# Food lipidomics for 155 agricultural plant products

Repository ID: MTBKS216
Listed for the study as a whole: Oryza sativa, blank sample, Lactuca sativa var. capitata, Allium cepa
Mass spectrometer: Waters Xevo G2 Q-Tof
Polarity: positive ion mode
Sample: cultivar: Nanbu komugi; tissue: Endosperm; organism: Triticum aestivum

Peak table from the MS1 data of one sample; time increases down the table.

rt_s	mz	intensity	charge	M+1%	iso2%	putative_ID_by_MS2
563	933.790	6.9e3	1	60	-
563	864.801	4.9e3	1	66	-
564	949.757	3.1e3	1	62	-
564	942.845	2.2e3	-	-	-
568	279.160	1.9e3	-	-	-
569	954.848	4.4e4	1	70	25	TG 58:5, C61H108O6 [M+NH4]+
569	959.811	2.7e3	1	75	41
570	890.816	8.9e3	1	63	24
570	995.867	3.4e3	1	60	19
572	680.633	1.9e4	1	51	14
573	916.832	8.4e3	1	73	26
575	852.801	6.8e3	1	63	23
575	149.934	2.0e3	-	-	-
577	919.843	4.6e3	1	63	24
577	883.770	4.0e3	1	64	23
578	878.816	6.4e4	1	59	19	TG 52:1, C55H104O6 [M+NH4]+
578	980.865	5.3e3	1	76	24
581	904.832	1.1e5	1	65	21	TG 54:2, C57H106O6 [M+NH4]+
581	909.787	4.4e3	1	67	23
581	872.767	2.5e3	-	-	-
581	898.784	2.5e3	-	-	-
583	694.649	4.7e4	1	50	13	C47H84NO2+
583	397.383	8.4e3	1	35	-
583	945.859	6.5e3	1	61	21
583	942.846	4.7e3	1	63	-
583	735.677	2.5e3	1	55	-
583	925.764	2.2e3	1	61	17
583	944.866	2.2e3	-	-	-
584	968.861	7.1e3	1	60	23
586	930.849	7.6e4	1	62	22
586	935.805	3.7e3	1	72	21
586	1174.989	2.3e3	1	80	-
586	951.778	1.9e3	1	57	-
586	1176.006	1.9e3	-	-	-
587	971.876	4.5e3	1	62	-
591	959.884	1.8e3	-	-	-
592	392.287	3.1e3	-	-	-
594	149.024	2.4e3	-	-	-
594	892.831	2.2e3	1	70	-
597	697.662	2.9e3	1	38	-
